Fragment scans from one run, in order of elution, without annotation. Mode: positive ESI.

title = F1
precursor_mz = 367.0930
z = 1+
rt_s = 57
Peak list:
[308.9464, 999]  [340.0009, 324]  [349.3337, 170]
[175.1217, 66]  [331.2706, 48]  [117.1022, 45]
[233.1193, 37]  [307.3719, 31]  [251.1532, 27]
[350.0479, 25]  [321.7731, 21]

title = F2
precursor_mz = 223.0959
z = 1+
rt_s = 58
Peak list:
[164.9573, 999]  [196.9327, 84]  [182.8940, 80]
[106.9051, 58]  [182.9681, 56]  [128.9537, 43]
[205.1580, 42]  [164.9190, 40]  [205.1932, 34]
[121.1012, 33]  [170.9259, 33]  [182.9118, 32]
[163.1476, 32]  [171.7931, 25]  [117.9646, 24]
[133.1435, 22]  [199.1531, 22]  [92.9921, 22]

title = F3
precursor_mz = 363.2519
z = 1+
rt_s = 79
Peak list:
[247.0170, 999]  [99.0727, 332]  [148.9893, 200]
[344.9181, 197]  [265.0654, 184]  [345.9369, 32]

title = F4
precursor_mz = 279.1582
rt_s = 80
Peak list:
[204.9603, 999]  [149.0431, 183]  [261.2934, 156]
[167.0730, 74]  [251.1190, 49]  [235.9934, 26]
[238.0322, 24]  [163.0794, 23]

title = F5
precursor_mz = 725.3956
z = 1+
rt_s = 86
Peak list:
[351.2836, 999]  [708.1686, 533]  [706.9496, 412]
[339.9862, 345]  [662.0861, 238]  [333.3849, 232]
[688.9596, 217]  [540.4396, 196]  [640.6113, 177]
[681.6599, 151]  [606.3409, 151]  [539.7418, 146]
[652.7738, 126]  [690.2909, 107]  [639.3344, 104]
[680.3271, 101]  [586.2786, 86]  [194.9351, 79]

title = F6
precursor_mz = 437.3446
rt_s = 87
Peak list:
[98.9841, 999]  [210.9495, 266]  [128.9532, 203]
[212.9471, 124]  [285.7363, 66]  [411.8933, 60]
[277.8100, 58]  [384.8413, 57]  [149.0052, 57]
[407.3839, 56]  [357.2270, 56]  [251.8459, 55]
[108.8922, 51]

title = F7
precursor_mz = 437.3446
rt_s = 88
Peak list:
[392.2459, 999]  [324.9045, 648]  [322.9320, 427]
[418.9786, 274]  [393.2303, 128]  [210.7999, 111]
[419.7678, 109]  [323.9039, 79]  [378.9836, 77]
[364.9524, 62]  [353.0362, 61]  [325.8734, 60]
[327.1344, 59]  [315.1161, 59]  [296.9861, 58]
[307.0096, 46]  [374.1252, 42]  [377.1287, 42]

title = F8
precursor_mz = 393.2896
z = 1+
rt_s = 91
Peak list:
[149.9501, 999]  [281.1136, 979]  [280.1200, 939]
[148.9482, 853]  [375.0744, 773]  [348.0616, 581]
[114.0539, 454]  [113.0759, 438]  [376.0472, 379]
[357.2346, 363]  [150.9885, 322]  [169.1369, 247]
[154.9014, 220]  [262.1848, 209]  [279.0849, 171]
[167.9239, 166]  [348.9793, 164]  [263.1028, 135]

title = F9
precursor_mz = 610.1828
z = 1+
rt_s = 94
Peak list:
[355.0694, 999]  [221.0838, 326]  [285.0086, 234]
[299.0611, 160]  [149.0445, 159]  [281.0504, 146]
[400.9836, 109]  [239.0939, 92]  [415.0350, 81]
[418.9942, 57]  [167.0555, 56]  [344.9752, 56]
[267.0016, 26]

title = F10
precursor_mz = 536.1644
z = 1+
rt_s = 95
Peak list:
[299.0612, 999]  [281.0508, 831]  [149.0446, 596]
[415.0355, 464]  [344.9755, 235]  [359.0284, 154]
[167.0552, 142]  [221.0837, 139]  [223.0623, 132]
[341.0172, 104]  [239.0934, 56]  [326.9654, 44]
[147.0646, 38]  [128.9530, 35]  [225.0445, 25]
[283.0279, 23]  [164.9193, 22]

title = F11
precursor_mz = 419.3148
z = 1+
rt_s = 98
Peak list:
[275.1280, 999]  [293.1875, 532]  [127.1626, 497]
[148.9967, 151]  [85.0771, 140]  [401.2062, 107]
[402.2955, 96]  [374.0731, 61]  [274.0930, 43]
[334.2475, 39]  [356.3665, 34]  [383.2840, 32]
[374.9731, 24]  [167.0050, 23]  [358.8326, 22]

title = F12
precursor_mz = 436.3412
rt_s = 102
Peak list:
[98.9841, 999]  [210.9498, 318]  [212.9470, 243]
[128.9532, 145]  [352.0358, 58]  [213.8833, 55]
[105.0103, 50]  [371.0229, 49]  [262.0037, 46]

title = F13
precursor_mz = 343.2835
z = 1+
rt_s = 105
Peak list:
[231.0753, 999]  [240.1967, 390]  [243.0755, 363]
[119.0327, 320]  [324.7571, 246]  [298.0137, 177]
[325.4018, 155]  [280.3022, 145]  [299.0303, 140]
[326.1111, 92]  [284.8350, 84]  [301.8227, 82]
[101.0701, 75]  [327.0135, 67]  [255.2208, 58]
[313.0246, 56]  [241.2310, 50]  [299.7971, 48]

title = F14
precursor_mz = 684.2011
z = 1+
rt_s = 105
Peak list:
[359.0279, 999]  [341.0168, 764]  [355.0697, 719]
[221.0842, 591]  [429.0886, 438]  [149.0445, 348]
[225.0425, 322]  [239.0940, 228]  [285.0089, 227]
[299.0610, 202]  [223.0629, 109]  [281.0519, 103]
[167.0551, 101]  [418.9950, 80]  [503.2315, 71]
[173.0702, 67]  [97.0313, 63]  [235.1094, 63]

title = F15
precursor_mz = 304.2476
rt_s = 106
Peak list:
[164.9200, 999]  [218.8649, 166]  [128.9532, 112]
[278.8246, 95]  [121.0685, 77]  [295.9880, 70]
[154.9918, 62]  [193.9582, 60]  [211.0263, 57]
[265.0191, 56]  [295.9620, 55]  [250.7321, 53]

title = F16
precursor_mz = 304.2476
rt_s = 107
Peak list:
[287.1653, 999]  [285.9213, 524]  [241.1271, 315]
[260.8107, 263]  [244.2355, 175]  [246.2061, 151]
[212.2178, 150]  [164.9745, 138]  [121.0815, 125]
[245.0857, 115]  [262.8642, 109]  [113.0411, 100]
[188.2428, 98]  [277.8156, 86]  [258.1276, 86]
[216.0101, 80]  [258.9424, 74]  [165.9199, 72]

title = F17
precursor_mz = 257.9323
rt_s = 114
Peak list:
[241.0600, 999]  [240.1011, 255]  [216.8646, 251]
[215.1790, 109]  [159.2066, 96]  [126.9431, 83]
[223.0674, 80]  [138.1423, 77]  [216.1945, 76]
[196.0890, 75]  [211.1046, 72]  [160.1245, 68]
[239.1936, 68]  [184.1185, 62]  [81.9943, 60]
[170.1864, 58]  [138.9478, 55]  [186.1832, 53]

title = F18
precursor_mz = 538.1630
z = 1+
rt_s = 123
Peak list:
[521.0901, 999]  [505.1564, 449]  [283.0492, 128]
[280.9763, 87]  [520.1237, 82]  [281.9567, 46]
[522.2552, 37]  [504.1372, 22]  [452.8120, 20]

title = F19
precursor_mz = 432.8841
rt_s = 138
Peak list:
[320.8771, 999]  [322.8426, 802]  [318.9061, 117]
[208.8492, 88]  [210.8476, 81]  [414.2612, 30]
[415.1231, 23]

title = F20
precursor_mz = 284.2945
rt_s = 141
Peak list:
[267.2575, 999]  [266.2626, 664]  [239.1176, 646]
[224.9651, 288]  [248.2468, 241]  [223.0188, 138]
[228.2572, 112]  [242.8199, 110]  [242.1635, 109]
[185.1887, 99]  [252.1217, 96]  [244.1405, 92]
[156.1930, 82]  [168.2149, 75]  [236.7780, 68]
[123.1030, 63]  [125.1255, 61]  [127.8788, 54]

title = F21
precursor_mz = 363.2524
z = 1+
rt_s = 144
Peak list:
[247.0439, 999]  [265.0875, 192]  [344.8851, 184]
[148.9452, 138]  [345.9269, 46]  [245.7335, 32]

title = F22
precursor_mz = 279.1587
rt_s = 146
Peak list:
[205.0264, 999]  [148.9689, 314]  [261.1390, 186]
[167.0773, 97]  [262.1841, 56]  [141.1089, 30]
[151.1974, 26]  [223.1171, 26]  [202.1552, 24]
[233.2266, 20]

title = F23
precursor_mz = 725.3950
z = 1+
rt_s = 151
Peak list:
[351.2655, 999]  [707.8907, 741]  [661.9905, 323]
[680.6509, 256]  [364.3525, 254]  [681.5980, 240]
[627.6454, 189]  [666.6124, 185]  [708.6769, 172]
[639.0234, 150]  [365.2673, 150]  [698.3047, 149]
[605.5456, 138]  [396.1758, 137]  [339.9390, 131]
[638.3536, 125]  [654.1299, 121]  [707.1891, 120]

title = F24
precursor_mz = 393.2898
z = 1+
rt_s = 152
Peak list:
[281.1604, 999]  [280.1376, 853]  [149.9690, 701]
[148.9972, 569]  [150.8949, 538]  [347.8552, 386]
[376.2517, 372]  [375.1454, 297]  [279.1152, 245]
[303.1452, 171]  [329.8469, 150]  [304.7990, 149]
[167.9211, 144]  [347.2490, 133]  [263.0977, 130]
[154.9744, 122]  [114.1562, 119]  [384.8456, 118]

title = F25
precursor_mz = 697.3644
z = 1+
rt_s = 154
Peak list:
[680.3014, 999]  [323.2903, 494]  [651.9671, 428]
[679.1961, 368]  [599.0054, 240]  [528.5619, 204]
[652.9200, 202]  [599.8568, 179]  [639.6105, 165]
[512.4684, 164]  [418.4735, 156]  [514.7020, 140]
[661.2548, 138]  [609.3479, 127]  [392.7689, 107]
[610.4128, 89]  [340.0156, 89]  [684.6719, 89]

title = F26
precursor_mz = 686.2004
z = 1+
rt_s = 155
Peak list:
[431.0205, 999]  [429.1325, 414]  [430.0105, 400]
[355.1188, 156]  [669.1408, 141]  [357.1086, 137]
[342.9915, 97]  [356.1828, 85]  [342.0940, 84]
[668.0522, 58]  [624.2353, 46]  [643.1990, 45]
[504.1210, 43]  [501.3592, 42]  [341.0639, 35]
[578.8361, 31]  [424.4241, 31]  [627.7854, 30]

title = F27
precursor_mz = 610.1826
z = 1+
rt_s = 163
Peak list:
[355.0692, 999]  [285.0089, 991]  [221.0838, 578]
[149.0446, 502]  [299.0608, 399]  [281.0505, 294]
[400.9829, 242]  [239.0943, 223]  [266.9973, 126]
[418.9944, 112]  [167.0549, 96]  [344.9763, 95]
[415.0359, 56]  [359.0295, 53]  [225.0419, 52]
[326.9639, 38]  [223.0658, 36]  [386.2645, 31]

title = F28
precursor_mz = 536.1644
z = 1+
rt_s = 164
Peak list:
[299.0611, 999]  [281.0506, 740]  [149.0446, 603]
[415.0359, 431]  [344.9762, 210]  [221.0838, 133]
[167.0551, 131]  [359.0273, 130]  [223.0632, 112]
[341.0172, 80]  [239.0958, 68]  [225.0426, 43]
[147.0645, 38]  [326.9658, 38]  [310.2253, 20]

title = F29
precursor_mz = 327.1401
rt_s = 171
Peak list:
[250.9691, 999]  [309.1824, 639]  [133.0713, 186]
[269.0970, 157]  [221.0952, 144]  [177.0297, 111]
[283.1688, 107]  [174.9808, 91]  [310.2198, 88]
[239.0676, 87]  [291.2109, 86]  [295.1850, 77]
[318.3491, 62]  [153.9817, 56]  [281.2102, 54]
[89.1212, 46]  [137.1689, 46]  [267.0073, 44]

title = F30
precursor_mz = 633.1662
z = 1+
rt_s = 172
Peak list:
[268.1783, 999]  [615.5256, 973]  [616.4127, 722]
[484.5507, 453]  [588.4217, 411]  [577.3208, 292]
[610.7407, 208]  [502.4501, 189]  [587.6189, 187]
[506.4796, 185]  [546.3622, 177]  [423.2461, 173]
[414.3869, 161]  [589.4769, 159]  [265.9954, 152]
[600.8018, 149]  [358.2661, 148]  [543.4978, 133]

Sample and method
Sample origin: Mus musculus
Instrument: LTQ Orbitrap Velos
Extract: MPLEx chloroform/methanol, lipid phase
Material: brain cortex
Treatment: West Nile virus E218A mutant
Method: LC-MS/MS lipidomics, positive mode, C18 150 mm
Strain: C57BL/6J
Time: 2 days
Data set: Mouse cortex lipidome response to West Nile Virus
